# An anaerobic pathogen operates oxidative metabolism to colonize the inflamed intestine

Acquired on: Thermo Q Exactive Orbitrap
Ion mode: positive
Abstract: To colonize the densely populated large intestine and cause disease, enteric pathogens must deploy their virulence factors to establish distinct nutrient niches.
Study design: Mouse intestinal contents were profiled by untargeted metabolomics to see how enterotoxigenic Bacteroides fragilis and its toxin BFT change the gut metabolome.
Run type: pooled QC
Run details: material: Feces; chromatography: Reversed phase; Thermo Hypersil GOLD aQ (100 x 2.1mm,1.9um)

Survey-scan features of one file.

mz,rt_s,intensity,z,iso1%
383.3265,859,1.0e6,1,25
84.0812,860,8.2e6,-,-
118.0862,861,2.3e6,-,-
361.2846,861,1.1e6,1,23
84.0812,862,8.3e6,-,-
118.0861,863,2.5e6,-,-
83.0608,863,1.7e6,-,-
74.0964,864,9.3e5,-,-
553.2939,865,1.5e6,1,29
504.3679,866,1.1e6,1,32
500.3037,866,2.6e6,1,29
517.3304,866,1.5e6,1,30
118.0861,867,2.6e6,-,-
118.0861,867,2.6e6,-,-
426.3210,868,1.6e6,1,27
83.0608,869,1.5e6,-,-
490.3524,869,1.7e6,1,33
473.3259,869,1.0e6,1,29
461.3006,869,7.9e5,1,26
118.0861,870,2.6e6,-,-
407.2789,870,9.7e5,1,26
83.0608,870,1.9e6,-,-
87.0808,870,7.6e5,-,-
80.0497,871,8.3e5,-,-
158.1539,872,5.0e6,1,9
118.0861,872,2.5e6,-,-
83.0608,873,1.9e6,-,-
87.0808,874,7.8e5,-,-
83.0608,875,2.0e6,-,-
80.0497,875,7.7e5,-,-
74.0963,875,8.0e5,-,-
423.2736,875,1.5e6,1,27
250.1776,876,3.2e6,1,14
273.2534,876,2.6e6,1,17
87.0808,876,7.9e5,-,-
80.0497,876,8.3e5,-,-
279.0931,877,6.7e6,1,19
83.0608,880,1.9e6,-,-
959.5201,880,1.9e6,1,54
80.0497,880,8.2e5,-,-
90.5261,883,8.2e5,-,-
424.3054,883,1.1e6,1,26
389.2682,883,9.6e5,1,26
118.0861,886,2.5e6,-,-
74.0963,887,7.9e5,-,-
80.0497,887,7.9e5,-,-
300.2167,887,8.9e5,1,19
255.1589,888,1.5e6,-,-
272.1854,888,1.8e6,1,15
118.0861,888,2.8e6,-,-
74.0963,889,8.6e5,-,-
80.0497,889,8.5e5,-,-
426.3210,889,7.4e6,1,26
373.2733,890,2.4e6,1,26
83.0608,890,2.1e6,-,-
965.5071,890,1.8e6,1,52
118.0861,891,3.0e6,-,-
424.3054,891,4.5e6,1,28
118.0862,892,2.5e6,-,-
235.1691,893,1.2e6,1,16
83.0608,894,2.0e6,-,-
407.2788,894,1.4e6,1,27
80.0497,895,8.2e5,-,-
74.0963,895,8.2e5,-,-
555.3094,896,8.0e5,1,31
431.2763,896,1.3e6,1,30
468.3317,896,9.3e5,1,26
87.0808,896,8.1e5,-,-
546.3090,896,7.6e5,1,34
355.2628,897,8.1e6,1,28
839.5636,897,3.9e6,1,56
391.2838,897,2.4e6,1,27
319.1901,897,4.1e6,1,19
454.3522,897,1.8e6,-,-
924.5411,897,9.4e5,-,-
118.0861,897,2.8e6,-,-
74.0963,897,8.9e5,-,-
83.0608,898,2.2e6,-,-
80.0497,898,9.4e5,-,-
90.5261,898,8.3e5,-,-
83.0608,899,2.0e6,-,-
84.0812,900,7.9e6,-,-
80.0497,900,8.6e5,-,-
913.5145,902,4.3e6,1,51
441.3723,902,1.2e6,1,32
423.3616,902,8.3e5,1,31
118.0861,902,2.8e6,-,-
87.0808,902,7.5e5,-,-
80.0497,903,8.4e5,-,-
84.0812,903,8.7e6,-,-
74.0963,904,8.1e5,-,-
797.4675,904,1.9e6,1,46
83.0608,905,2.0e6,-,-
80.0497,906,8.4e5,-,-
274.2738,906,5.6e6,-,-
118.0861,906,2.4e6,-,-
118.0861,907,2.5e6,-,-
74.0963,907,8.5e5,-,-
83.0608,907,1.9e6,-,-
83.0608,908,1.7e6,-,-
80.0497,908,7.9e5,-,-
84.0812,908,8.2e6,-,-
118.0861,908,2.3e6,-,-
84.0812,909,8.7e6,-,-
343.2952,909,3.5e6,1,20
74.0963,909,9.0e5,-,-
87.0808,909,7.9e5,-,-
118.0861,910,2.5e6,-,-
230.2478,910,1.4e6,1,15
357.2784,910,1.1e6,1,24
80.0497,910,8.5e5,-,-
118.0860,911,2.5e6,-,-
84.0812,911,8.3e6,-,-
80.0497,912,8.6e5,-,-
84.0812,913,8.3e6,-,-
290.2687,913,7.0e6,1,17
90.5261,913,8.4e5,-,-
87.0808,913,8.0e5,-,-
317.2684,914,9.9e5,1,20
74.0963,914,1.0e6,-,-
80.0497,914,8.9e5,-,-
84.0812,915,8.2e6,-,-
432.2378,915,1.2e6,1,24
118.0861,916,2.4e6,-,-
83.0608,916,1.9e6,-,-
404.2065,916,1.6e6,1,23
391.2839,916,1.9e6,1,26
74.0963,917,9.8e5,-,-
84.0812,918,8.6e6,-,-
84.0812,918,8.4e6,-,-
84.0812,919,8.3e6,-,-
288.2531,920,8.8e5,1,17
74.0964,921,1.3e6,-,-
501.3208,921,9.7e5,1,31
90.5261,921,8.5e5,-,-
84.0812,922,8.5e6,-,-
87.0808,923,7.8e5,-,-
84.0812,924,8.6e6,-,-
336.1802,926,2.2e6,1,18
319.1538,926,1.4e6,1,19
364.2114,926,8.5e5,1,20
200.2372,926,8.5e5,1,14
118.0860,926,2.1e6,-,-
83.0608,927,2.1e6,-,-
488.2753,927,2.9e6,1,28
83.0608,929,2.0e6,-,-
87.0808,929,7.9e5,-,-
306.1823,929,7.7e5,1,17
118.0860,929,2.1e6,-,-
83.0608,930,2.0e6,-,-
80.0497,930,9.3e5,-,-
87.0808,932,7.9e5,-,-
84.0812,932,8.6e6,-,-
172.1695,932,1.1e6,1,11
118.0861,933,2.2e6,-,-
84.0812,934,8.6e6,-,-
84.0812,934,8.6e6,-,-
84.0812,935,8.7e6,-,-
74.0964,935,8.6e5,-,-
214.2528,936,1.7e6,1,14
84.0812,937,8.6e6,-,-
74.0963,937,8.7e5,-,-
87.0808,937,7.8e5,-,-
315.2528,938,1.3e6,1,18
272.2582,939,1.2e6,1,18
87.0808,940,7.6e5,-,-
118.0862,943,2.2e6,-,-
87.0808,943,8.4e5,-,-
74.0963,944,8.7e5,-,-
230.2478,944,7.1e6,1,15
80.0497,944,9.6e5,-,-
83.0608,944,2.2e6,-,-
84.0812,945,8.5e6,-,-
74.0963,946,8.4e5,-,-
84.0811,947,8.5e6,-,-
83.0608,947,1.9e6,-,-
83.0608,948,2.7e6,-,-
118.0861,948,2.6e6,-,-
803.5425,949,1.1e6,1,50
80.0497,949,1.1e6,-,-
74.0963,949,9.2e5,-,-
408.3105,949,7.0e6,1,25
413.2658,949,2.5e6,1,23
436.3418,949,1.9e6,1,30
373.2733,949,1.6e6,1,26
162.0760,949,8.8e5,-,-
87.0808,949,8.3e5,-,-
498.2434,949,7.8e5,1,25
74.0963,950,9.0e5,-,-
84.0812,953,8.2e6,1,0
84.0812,954,8.0e6,1,0
84.0812,954,7.5e6,-,-
118.0861,954,2.2e6,-,-
80.0497,956,9.8e5,-,-
74.0963,956,9.4e5,-,-
84.0812,957,8.6e6,1,0
118.0862,957,2.3e6,-,-
118.0861,957,2.4e6,-,-
406.2949,957,3.7e6,1,26
83.0608,957,1.9e6,-,-
